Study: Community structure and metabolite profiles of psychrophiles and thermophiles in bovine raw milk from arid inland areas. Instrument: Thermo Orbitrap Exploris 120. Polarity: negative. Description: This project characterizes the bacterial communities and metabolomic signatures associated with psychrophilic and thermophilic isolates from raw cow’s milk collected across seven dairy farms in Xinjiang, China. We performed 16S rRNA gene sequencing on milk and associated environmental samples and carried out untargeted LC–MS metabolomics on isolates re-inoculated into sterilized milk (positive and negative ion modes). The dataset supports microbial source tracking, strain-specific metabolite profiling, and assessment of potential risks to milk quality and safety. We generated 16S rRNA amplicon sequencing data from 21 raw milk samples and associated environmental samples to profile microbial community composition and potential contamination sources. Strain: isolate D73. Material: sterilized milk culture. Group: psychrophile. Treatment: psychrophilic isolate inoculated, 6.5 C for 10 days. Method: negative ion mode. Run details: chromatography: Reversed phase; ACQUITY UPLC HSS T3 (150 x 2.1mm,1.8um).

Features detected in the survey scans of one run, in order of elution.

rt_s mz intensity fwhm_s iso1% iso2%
48 477.012 2.7e5 2 33 44
48 719.203 1.8e6 2 32 41
48 341.109 1.1e6 3 16 3
48 431.105 3.3e5 3 17 -
49 459.045 6.3e5 3 23 8
49 469.022 3.3e5 2 13 -
49 499.080 2.4e5 2 20 -
49 527.130 2.1e5 1 - -
50 455.103 4.2e5 2 15 -
50 515.163 3.2e5 1 24 -
50 283.079 2.1e5 2 11 -
50 146.966 1.3e6 2 - -
50 194.906 3.1e5 4 - -
52 171.981 4.8e5 3 - -
52 196.996 5.0e6 2 - -
52 196.000 2.4e6 2 - -
52 195.004 2.8e5 2 - -
53 212.970 9.0e5 2 4 8
53 211.974 4.5e5 2 - -
53 180.973 2.5e5 5 - -
53 112.986 4.2e6 6 2 1
53 182.046 4.5e5 3 8 -
53 316.948 2.9e5 5 7 -
53 100.934 2.6e5 4 - -
54 248.961 4.5e5 5 6 2
68 186.114 3.0e5 2 9 -
77 112.986 2.1e5 3 - -
79 172.958 3.0e5 75 - -
82 116.929 1.3e6 19 - -
86 116.929 1.3e6 6 - -
90 196.904 2.5e5 120 - -
92 194.906 4.7e6 122 - -
92 195.906 7.9e5 121 - -
96 272.884 7.1e5 121 - -
97 192.912 2.6e5 120 - -
98 116.929 1.3e6 2 - -
100 116.929 1.3e6 7 - -
107 191.057 2.7e5 131 9 -
107 173.046 1.9e6 199 - -
107 198.033 2.8e5 5 11 35
108 116.929 1.2e6 7 0 -
116 116.929 1.1e6 5 - -
119 116.929 1.1e6 3 - -
136 116.929 1.0e6 3 - -
143 116.929 9.9e5 2 - -
157 116.929 9.2e5 6 - -
173 116.929 8.4e5 3 - -
175 116.929 8.3e5 1 - -
183 174.956 5.3e5 172 - -
184 116.929 7.4e5 3 - -
195 116.929 7.6e5 12 - -
200 116.929 7.9e5 3 - -
203 116.929 8.0e5 4 - -
209 116.929 8.2e5 5 - -
211 116.929 8.2e5 2 - -
213 116.929 8.7e5 3 - -
226 116.929 1.0e6 12 - -
228 116.929 1.0e6 3 - -
237 116.929 1.2e6 7 - -
238 355.224 4.8e5 3 22 2
239 116.929 1.2e6 2 - -
241 116.929 1.3e6 2 0 -
243 259.955 6.6e5 2 5 18
244 116.929 1.4e6 3 - -
246 134.895 2.2e5 26 - -
248 116.929 1.5e6 3 - -
251 116.929 1.6e6 3 - -
252 116.929 1.6e6 1 - -
252 161.025 2.2e5 2 10 -
253 242.176 9.5e5 2 14 1
253 116.929 1.7e6 4 - -
259 116.929 1.5e6 2 - -
260 116.929 1.5e6 3 - -
263 285.207 6.4e5 2 19 2
264 116.929 1.2e6 3 - -
267 116.929 1.3e6 2 - -
268 287.045 4.3e5 27 - -
269 333.050 5.0e5 28 18 -
269 323.021 2.6e5 26 - -
271 251.096 4.7e5 2 11 8
271 116.929 1.5e6 4 - -
272 116.929 1.6e6 2 - -
273 138.020 2.6e5 3 8 -
276 116.929 1.7e6 2 0 -
279 117.929 2.3e5 9 - -
282 116.929 2.4e6 1 - -
283 293.176 6.1e6 2 19 2
283 255.073 1.6e6 29 - -
283 393.101 7.2e5 2 26 5
283 236.106 4.3e5 2 14 -
283 329.153 3.2e5 2 18 33
283 356.172 2.6e5 2 19 -
283 308.993 4.6e5 24 - -
283 221.155 2.8e5 2 18 -
283 117.929 2.7e5 2 - -
283 134.895 4.2e5 21 - -
284 116.929 2.2e6 3 - -
284 117.929 2.6e5 2 - -
286 117.929 2.6e5 2 - -
290 116.929 2.3e6 2 - -
292 116.929 2.2e6 3 - -
292 283.068 2.7e5 2 15 11
294 313.239 3.7e5 3 21 -
295 412.967 6.5e5 2 8 -
295 368.977 3.4e5 2 7 -
297 357.041 2.5e5 2 23 4
301 116.929 2.3e6 7 - -
301 117.929 2.8e5 10 - -
302 116.929 2.3e6 1 - -
304 116.929 2.3e6 2 - -
304 282.208 2.7e5 2 19 -
304 285.117 2.6e5 2 15 5
307 116.929 2.3e6 3 - -
309 116.929 2.5e6 4 - -
309 239.129 6.6e5 3 14 -
313 305.082 7.0e5 3 20 3
314 116.929 2.5e6 4 0 3
314 117.929 3.0e5 12 - -
316 116.929 2.5e6 2 - -
319 272.971 4.0e5 67 - -
319 397.078 2.5e5 2 22 -
320 265.148 9.1e6 2 14 5
320 297.153 3.5e6 3 17 5
320 667.287 5.8e5 2 44 24
320 365.073 4.0e5 2 21 7
320 294.831 3.8e5 5 25 12
320 625.240 3.3e5 2 39 28
320 338.198 3.1e5 3 21 -
320 316.890 3.1e5 63 27 -
321 221.122 4.0e5 2 - -
321 206.155 3.0e5 3 13 -
322 116.929 2.5e6 11 1 3
323 117.929 3.0e5 11 - -
328 239.060 3.6e6 3 - -
328 223.029 1.4e6 2 - -
328 241.057 4.0e5 2 - -
328 405.090 2.4e5 41 31 -
328 240.059 4.6e5 3 10 7
328 677.240 2.2e5 2 43 14
331 411.094 9.2e5 3 27 6
331 311.169 1.3e7 3 19 4
331 134.895 1.6e6 22 - -
331 216.854 7.9e5 6 - -
331 713.308 6.7e5 4 54 30
331 117.929 2.5e5 3 - -
331 791.286 2.1e5 4 57 36
331 671.261 2.7e5 3 47 24
333 223.134 6.1e5 2 12 -
333 309.174 9.0e6 2 15 -
333 711.313 7.7e5 2 51 -
334 447.084 3.6e5 3 14 19
334 409.099 3.5e5 2 25 -
334 789.290 2.3e5 2 48 -
334 669.266 2.0e5 2 62 -
335 117.929 2.8e5 6 - -
336 269.212 2.3e5 4 21 -
336 395.061 4.8e5 29 - -
336 422.080 2.8e5 29 28 -
337 116.929 2.3e6 10 - -
337 455.028 2.0e5 34 - -
338 397.058 2.3e5 26 - -
340 353.200 7.7e6 2 19 4
340 755.339 4.7e5 2 59 30
340 453.126 2.7e5 2 24 -
341 511.096 4.6e5 3 17 -
341 117.929 2.4e5 2 10 -
341 528.087 2.0e5 3 23 -
342 167.837 2.8e5 64 - -
342 325.185 1.6e7 3 20 4
342 134.895 2.0e6 6 - -
342 425.110 1.1e6 3 27 6
342 727.324 7.7e5 3 51 29
343 393.172 2.2e5 3 22 -
344 393.104 3.0e5 2 26 -
344 293.179 6.1e6 2 15 4
344 695.318 6.9e5 2 51 31
344 169.834 3.1e5 65 - -
345 397.227 5.2e6 2 20 3
345 487.343 2.8e5 3 28 -
345 799.366 2.2e5 2 55 32
346 421.227 3.6e5 2 22 -
346 117.929 3.1e5 5 - -
347 420.250 2.7e6 3 24 4
347 374.245 1.2e6 2 23 3
347 492.181 6.2e5 3 34 9
347 437.241 4.7e5 3 25 -
347 267.197 4.5e5 3 20 -
347 575.109 3.8e5 3 21 -
347 117.929 3.5e5 6 8 -
347 116.929 2.6e6 9 - -
347 410.222 4.4e5 2 22 29
348 441.253 2.9e6 2 23 4
350 485.282 8.2e6 2 30 5
350 887.421 7.9e5 2 74 33
350 585.208 4.3e5 2 42 11
350 947.388 2.0e5 2 63 38
351 459.203 1.6e6 2 29 5
351 542.105 2.3e5 17 40 -
351 575.053 2.2e5 30 45 64
351 515.085 6.9e5 28 - -
